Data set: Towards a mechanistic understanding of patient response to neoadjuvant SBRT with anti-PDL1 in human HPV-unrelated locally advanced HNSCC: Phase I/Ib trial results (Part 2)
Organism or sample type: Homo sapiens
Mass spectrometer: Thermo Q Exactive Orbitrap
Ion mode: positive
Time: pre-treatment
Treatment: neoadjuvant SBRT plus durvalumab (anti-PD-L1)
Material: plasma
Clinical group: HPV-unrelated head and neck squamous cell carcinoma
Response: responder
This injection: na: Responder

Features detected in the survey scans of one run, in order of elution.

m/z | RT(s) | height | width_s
818.566 | 219 | 2.9e3 | 8
782.061 | 219 | 2.9e3 | 4
746.605 | 219 | 2.3e3 | 4
881.481 | 219 | 2.1e3 | 3
167.101 | 219 | 2.1e3 | 2
167.998 | 219 | 1.9e3 | 6
185.988 | 219 | 1.9e3 | 3
892.543 | 219 | 1.9e3 | 7
394.352 | 219 | 1.9e3 | 5
820.526 | 219 | 1.9e3 | 4
135.117 | 219 | 1.7e3 | 3
151.097 | 219 | 1.3e3 | 3
111.522 | 220 | 4.7e3 | 7
130.095 | 220 | 4.1e3 | 11
140.082 | 220 | 2.5e4 | 2
91.006 | 220 | 2.9e3 | 4
130.533 | 220 | 2.0e3 | 12
538.519 | 220 | 1.7e3 | 6
163.001 | 221 | 5.6e3 | 7
112.021 | 221 | 2.5e3 | 4
224.011 | 221 | 2.1e3 | 9
151.086 | 221 | 1.6e3 | 5
119.058 | 221 | 1.2e3 | 4
776.558 | 221 | 1.9e3 | 5
856.582 | 222 | 2.3e3 | 5
754.059 | 222 | 1.6e3 | 5
88.112 | 222 | 6.7e4 | 37
184.112 | 222 | 2.3e3 | 5
585.270 | 223 | 8.7e4 | 3
299.138 | 223 | 7.1e3 | 3
629.234 | 223 | 2.5e4 | 3
607.252 | 223 | 9.9e3 | 3
687.193 | 223 | 6.7e3 | 2
651.216 | 223 | 3.6e3 | 2
375.214 | 223 | 3.0e3 | 7
198.862 | 224 | 2.0e4 | 3
838.510 | 224 | 1.8e4 | 3
584.262 | 224 | 1.2e4 | 3
256.820 | 224 | 9.7e3 | 3
200.859 | 224 | 6.6e3 | 3
359.240 | 224 | 6.0e3 | 5
604.311 | 224 | 5.6e3 | 4
822.539 | 224 | 5.5e3 | 2
332.840 | 224 | 5.3e3 | 2
864.523 | 224 | 5.0e3 | 5
138.102 | 224 | 5.0e3 | 3
132.987 | 224 | 4.6e3 | 3
106.001 | 224 | 4.6e3 | 7
115.087 | 224 | 4.3e3 | 2
142.901 | 224 | 3.8e3 | 2
167.923 | 224 | 3.7e3 | 3
314.779 | 224 | 3.2e3 | 3
898.467 | 224 | 3.1e3 | 6
781.052 | 224 | 3.0e3 | 8
431.352 | 224 | 2.9e3 | 3
762.504 | 224 | 2.8e3 | 4
179.064 | 224 | 2.8e3 | 15
797.586 | 224 | 2.5e3 | 3
788.520 | 224 | 2.4e3 | 5
89.068 | 224 | 2.4e5 | 3
226.951 | 224 | 1.9e5 | 2
780.551 | 224 | 1.9e5 | 3
88.112 | 224 | 1.8e5 | 2
153.139 | 224 | 1.8e5 | 2
158.964 | 224 | 1.7e5 | 2
69.045 | 224 | 1.6e5 | 2
82.945 | 224 | 1.5e5 | 3
216.923 | 224 | 1.5e5 | 2
247.166 | 224 | 1.2e5 | 2
121.974 | 224 | 1.1e5 | 3
145.979 | 224 | 1.1e5 | 2
132.003 | 224 | 1.1e5 | 3
150.128 | 224 | 8.9e4 | 2
107.967 | 224 | 6.6e4 | 3
147.977 | 224 | 6.3e4 | 2
162.907 | 224 | 5.8e4 | 2
832.582 | 224 | 5.4e4 | 3
203.933 | 224 | 5.2e4 | 3
86.096 | 224 | 5.1e4 | 2
804.551 | 224 | 5.0e4 | 3
122.096 | 224 | 4.8e4 | 2
725.556 | 224 | 4.7e4 | 4
138.906 | 224 | 4.6e4 | 3
148.935 | 224 | 4.6e4 | 3
206.894 | 224 | 4.4e4 | 2
96.922 | 224 | 4.2e4 | 3
542.321 | 224 | 3.7e4 | 6
148.993 | 224 | 3.7e4 | 3
121.966 | 224 | 3.3e4 | 3
231.928 | 224 | 3.2e4 | 2
184.889 | 224 | 3.0e4 | 2
194.117 | 224 | 2.9e4 | 2
136.112 | 224 | 2.8e4 | 2
242.925 | 224 | 2.7e4 | 2
140.904 | 224 | 2.6e4 | 3
294.938 | 224 | 2.6e4 | 2
158.998 | 224 | 2.5e4 | 2
208.891 | 224 | 2.4e4 | 2
88.076 | 224 | 2.4e4 | 4
232.896 | 224 | 2.3e4 | 2
185.115 | 224 | 2.2e4 | 6
196.865 | 224 | 2.2e4 | 2
171.185 | 224 | 2.2e4 | 2
118.122 | 224 | 2.2e4 | 2
176.143 | 224 | 2.1e4 | 2
165.925 | 224 | 2.0e4 | 2
130.159 | 224 | 2.0e4 | 2
190.902 | 224 | 1.9e4 | 3
106.950 | 224 | 1.7e4 | 2
281.164 | 224 | 1.7e4 | 21
274.881 | 224 | 1.7e4 | 2
262.180 | 224 | 1.7e4 | 2
306.819 | 224 | 1.7e4 | 2
848.537 | 224 | 1.6e4 | 3
830.567 | 224 | 1.5e4 | 3
243.941 | 224 | 1.5e4 | 2
362.926 | 224 | 1.5e4 | 2
568.337 | 224 | 1.5e4 | 6
352.897 | 224 | 1.4e4 | 2
199.990 | 224 | 1.4e4 | 3
165.113 | 224 | 1.4e4 | 2
179.933 | 224 | 1.4e4 | 4
778.535 | 224 | 1.4e4 | 2
181.930 | 224 | 1.3e4 | 3
98.919 | 224 | 1.3e4 | 3
220.865 | 224 | 1.2e4 | 3
150.932 | 224 | 1.2e4 | 3
116.082 | 224 | 1.2e4 | 2
173.079 | 224 | 1.2e4 | 3
242.847 | 224 | 1.2e4 | 2
110.071 | 224 | 1.2e4 | 2
504.305 | 224 | 1.1e4 | 3
252.876 | 224 | 1.1e4 | 2
111.092 | 224 | 1.1e4 | 2
116.143 | 224 | 1.1e4 | 2
236.998 | 224 | 1.1e4 | 5
248.056 | 224 | 1.1e4 | 2
308.816 | 224 | 1.1e4 | 2
160.996 | 224 | 1.1e4 | 2
258.889 | 224 | 1.1e4 | 2
708.263 | 224 | 1.1e4 | 2
342.868 | 224 | 1.0e4 | 2
354.285 | 224 | 1.0e4 | 3
250.177 | 224 | 9.9e3 | 4
116.107 | 224 | 9.8e3 | 2
141.103 | 224 | 9.8e3 | 2
106.039 | 224 | 9.5e3 | 2
276.878 | 224 | 9.4e3 | 2
148.112 | 224 | 9.3e3 | 2
163.001 | 224 | 9.2e3 | 4
254.823 | 224 | 8.8e3 | 2
174.938 | 224 | 8.7e3 | 2
225.915 | 224 | 8.6e3 | 2
278.824 | 224 | 8.4e3 | 2
248.860 | 224 | 8.4e3 | 2
783.516 | 224 | 8.3e3 | 2
79.990 | 224 | 8.2e3 | 3
828.551 | 224 | 8.1e3 | 3
264.852 | 224 | 8.0e3 | 2
123.092 | 224 | 7.8e3 | 3
65.019 | 224 | 7.6e3 | 3
223.884 | 224 | 7.5e3 | 2
230.894 | 224 | 7.5e3 | 2
816.586 | 224 | 7.4e3 | 3
614.340 | 224 | 7.4e3 | 2
210.978 | 224 | 7.4e3 | 2
189.962 | 224 | 7.1e3 | 2
171.943 | 224 | 6.7e3 | 2
178.881 | 224 | 6.6e3 | 2
866.531 | 224 | 6.5e3 | 3
192.138 | 224 | 6.4e3 | 2
135.003 | 224 | 6.3e3 | 3
266.849 | 224 | 6.2e3 | 2
368.425 | 224 | 6.2e3 | 3
137.096 | 224 | 6.2e3 | 2
127.086 | 224 | 6.1e3 | 3
129.102 | 224 | 6.1e3 | 1
318.845 | 224 | 6.1e3 | 1
90.091 | 224 | 6.1e3 | 3
767.576 | 224 | 6.1e3 | 3
790.534 | 224 | 6.0e3 | 3
766.536 | 224 | 5.8e3 | 6
890.538 | 224 | 5.8e3 | 2
247.884 | 224 | 5.7e3 | 2
865.528 | 224 | 5.7e3 | 5
774.540 | 224 | 5.7e3 | 3
204.933 | 224 | 5.6e3 | 3
769.592 | 224 | 5.5e3 | 4
906.495 | 224 | 5.5e3 | 3
872.538 | 224 | 5.4e3 | 3
109.076 | 224 | 5.2e3 | 2
174.128 | 224 | 5.2e3 | 2
772.584 | 224 | 5.1e3 | 3
862.509 | 224 | 5.0e3 | 5
344.866 | 224 | 4.9e3 | 2
222.868 | 224 | 4.9e3 | 2
789.559 | 224 | 4.9e3 | 3
793.551 | 224 | 4.8e3 | 3
178.159 | 224 | 4.8e3 | 3
163.907 | 224 | 4.8e3 | 3
744.552 | 224 | 4.8e3 | 2
389.973 | 224 | 4.8e3 | 2
742.571 | 224 | 4.7e3 | 3
155.154 | 224 | 4.7e3 | 3
200.949 | 224 | 4.7e3 | 2
916.526 | 224 | 4.7e3 | 2
900.568 | 224 | 4.4e3 | 3
874.552 | 224 | 4.4e3 | 3
87.092 | 224 | 4.3e3 | 2
130.098 | 224 | 4.3e3 | 2
364.778 | 224 | 4.2e3 | 2
792.550 | 224 | 4.1e3 | 9
366.775 | 224 | 3.9e3 | 2
225.881 | 224 | 3.9e3 | 2
280.821 | 224 | 3.8e3 | 2
151.123 | 224 | 3.7e3 | 3
600.280 | 224 | 3.5e3 | 8
835.665 | 224 | 3.4e3 | 3
610.309 | 224 | 3.4e3 | 3
281.842 | 224 | 3.3e3 | 2
115.123 | 224 | 3.2e3 | 2
795.573 | 224 | 3.2e3 | 13
807.633 | 224 | 3.1e3 | 5
137.107 | 224 | 3.1e3 | 3
772.524 | 224 | 3.0e3 | 3
261.892 | 224 | 3.0e3 | 5
125.107 | 224 | 2.9e3 | 3
222.863 | 224 | 2.8e3 | 3
143.155 | 224 | 2.7e3 | 2
764.521 | 224 | 2.6e3 | 5
173.201 | 225 | 3.1e4 | 2
194.154 | 225 | 1.8e4 | 2
128.143 | 225 | 1.3e4 | 2
796.524 | 225 | 1.1e4 | 3
184.170 | 225 | 1.0e4 | 2
108.081 | 225 | 9.8e3 | 2
233.913 | 225 | 7.5e3 | 2
234.894 | 225 | 6.9e3 | 2
754.535 | 225 | 6.8e3 | 2
135.067 | 225 | 6.8e3 | 2
112.896 | 225 | 6.1e3 | 7
164.143 | 225 | 5.4e3 | 2
142.123 | 225 | 5.0e3 | 2
182.154 | 225 | 4.2e3 | 3
201.232 | 225 | 4.0e3 | 2
741.527 | 225 | 3.6e3 | 9
752.520 | 225 | 2.2e3 | 4
920.468 | 225 | 2.2e3 | 5
230.248 | 225 | 6.8e4 | 2
304.299 | 225 | 6.7e4 | 2
100.112 | 225 | 6.7e4 | 3
140.068 | 225 | 5.7e4 | 2
332.331 | 225 | 4.4e4 | 2
258.279 | 225 | 3.7e4 | 2
284.331 | 225 | 2.1e4 | 3
256.299 | 225 | 1.8e4 | 2
723.540 | 225 | 1.3e4 | 3
94.065 | 225 | 1.1e4 | 2
326.378 | 225 | 9.5e3 | 2
226.216 | 225 | 8.4e3 | 2
254.248 | 225 | 7.4e3 | 2
790.570 | 225 | 7.1e3 | 2
244.960 | 225 | 3.1e3 | 6
748.526 | 225 | 2.8e3 | 3
137.948 | 225 | 2.2e3 | 3
145.170 | 226 | 1.1e5 | 2
249.915 | 226 | 1.3e4 | 1
343.924 | 227 | 1.3e5 | 4
223.015 | 227 | 1.1e5 | 3
810.600 | 228 | 4.0e5 | 3
95.044 | 228 | 3.8e5 | 3
297.146 | 228 | 3.8e5 | 3
288.633 | 228 | 3.7e5 | 4
97.991 | 228 | 3.7e5 | 11
225.972 | 228 | 3.4e5 | 4
208.039 | 228 | 3.0e5 | 3
407.249 | 228 | 2.9e5 | 5
343.285 | 228 | 2.8e5 | 3
482.324 | 228 | 2.7e5 | 4
317.660 | 228 | 2.7e5 | 3
354.932 | 228 | 2.6e5 | 5
104.030 | 228 | 2.6e5 | 3
204.020 | 228 | 2.5e5 | 3
180.044 | 228 | 2.4e5 | 4
546.355 | 228 | 2.4e5 | 4
73.532 | 228 | 2.4e5 | 3
114.558 | 228 | 2.3e5 | 3
116.517 | 228 | 2.2e5 | 7
331.675 | 228 | 2.1e5 | 5
86.559 | 228 | 2.1e5 | 3
123.049 | 228 | 2.0e5 | 3
94.547 | 228 | 2.0e5 | 4
701.559 | 228 | 2.0e5 | 4
184.073 | 228 | 2.0e5 | 4
494.324 | 228 | 2.0e5 | 2
400.265 | 228 | 1.9e5 | 5
104.008 | 228 | 1.9e5 | 4
787.603 | 228 | 1.7e5 | 3
702.562 | 228 | 1.7e5 | 4
341.923 | 228 | 1.6e5 | 5
161.995 | 228 | 1.6e5 | 4
675.543 | 228 | 1.6e5 | 3
806.568 | 228 | 1.6e5 | 3
808.584 | 228 | 1.6e5 | 3
103.011 | 228 | 1.5e5 | 5
186.000 | 228 | 1.5e5 | 3
138.541 | 228 | 1.5e5 | 5
117.015 | 228 | 1.4e5 | 3
162.993 | 228 | 1.3e5 | 4
403.761 | 228 | 1.3e5 | 2
315.929 | 228 | 1.2e5 | 10
187.997 | 228 | 1.1e5 | 1
190.489 | 228 | 9.8e4 | 2
72.990 | 228 | 9.7e4 | 3
227.969 | 228 | 9.0e4 | 3
104.955 | 228 | 1.1e5 | 5
130.035 | 228 | 1.1e5 | 6
219.032 | 228 | 9.6e4 | 1
182.962 | 228 | 2.5e5 | 9
419.756 | 228 | 2.2e5 | 4
310.663 | 228 | 2.1e5 | 3
289.631 | 228 | 1.9e5 | 4
378.242 | 228 | 1.8e5 | 3
129.524 | 228 | 1.7e5 | 4
186.943 | 228 | 1.5e5 | 5
289.641 | 228 | 1.5e5 | 3
125.963 | 228 | 1.4e5 | 3
108.523 | 228 | 1.4e5 | 4
498.345 | 228 | 1.3e5 | 3
141.951 | 228 | 1.2e5 | 7
240.099 | 228 | 1.2e5 | 4
130.958 | 228 | 9.9e4 | 4
478.328 | 228 | 9.7e4 | 3
786.599 | 229 | 2.6e5 | 4
131.021 | 229 | 2.5e5 | 4
408.248 | 229 | 2.0e5 | 6
760.577 | 229 | 2.0e5 | 4
225.986 | 229 | 1.8e5 | 8
131.024 | 229 | 1.7e5 | 5
152.047 | 229 | 1.5e5 | 9
122.964 | 229 | 1.5e5 | 4
142.967 | 229 | 1.4e5 | 3
95.003 | 229 | 1.3e5 | 4
125.956 | 229 | 1.2e5 | 8
174.983 | 229 | 1.0e5 | 4
166.980 | 229 | 3.7e5 | 10
184.946 | 229 | 3.7e5 | 9
133.993 | 229 | 3.3e5 | 14
311.162 | 229 | 2.8e5 | 4
167.986 | 229 | 2.6e5 | 5
221.994 | 229 | 2.5e5 | 7
297.645 | 229 | 2.5e5 | 5
193.977 | 229 | 2.3e5 | 14
131.035 | 229 | 2.3e5 | 3
527.004 | 229 | 2.3e5 | 4
137.037 | 229 | 2.2e5 | 18
288.640 | 229 | 2.2e5 | 3
166.999 | 229 | 1.9e5 | 18
488.960 | 229 | 1.8e5 | 3
418.747 | 229 | 1.7e5 | 9
204.011 | 229 | 1.6e5 | 10
227.015 | 229 | 1.6e5 | 10
95.060 | 229 | 1.5e5 | 9
153.948 | 229 | 1.5e5 | 12
150.988 | 229 | 1.5e5 | 10
129.959 | 229 | 1.4e5 | 3
92.005 | 229 | 1.4e5 | 6
216.986 | 229 | 1.3e5 | 3
108.525 | 229 | 1.3e5 | 3
379.243 | 229 | 1.3e5 | 4
176.991 | 229 | 1.3e5 | 12
330.877 | 229 | 1.1e5 | 4
148.986 | 229 | 1.1e5 | 9
125.953 | 229 | 1.0e5 | 3
332.673 | 229 | 9.8e4 | 4
322.885 | 229 | 9.7e4 | 4
521.955 | 229 | 8.9e4 | 2
207.501 | 229 | 8.8e4 | 2
756.553 | 229 | 7.7e4 | 3
211.010 | 229 | 3.4e5 | 6
134.530 | 229 | 3.1e5 | 6
483.981 | 229 | 2.9e5 | 4
311.661 | 229 | 2.6e5 | 4
289.132 | 229 | 2.2e5 | 6
407.748 | 229 | 2.1e5 | 4
379.742 | 229 | 1.6e5 | 4
125.964 | 229 | 1.6e5 | 2
544.338 | 229 | 1.4e5 | 5
367.991 | 229 | 1.4e5 | 11
187.007 | 229 | 1.3e5 | 10
108.961 | 229 | 1.1e5 | 18
123.955 | 230 | 1.3e5 | 9
519.958 | 230 | 1.2e5 | 5
214.014 | 230 | 1.1e5 | 4
184.010 | 230 | 1.0e5 | 9
124.087 | 230 | 3.9e5 | 8
145.980 | 230 | 3.8e5 | 13
69.993 | 230 | 3.5e5 | 6
489.958 | 230 | 2.8e5 | 9
134.032 | 230 | 1.3e5 | 7
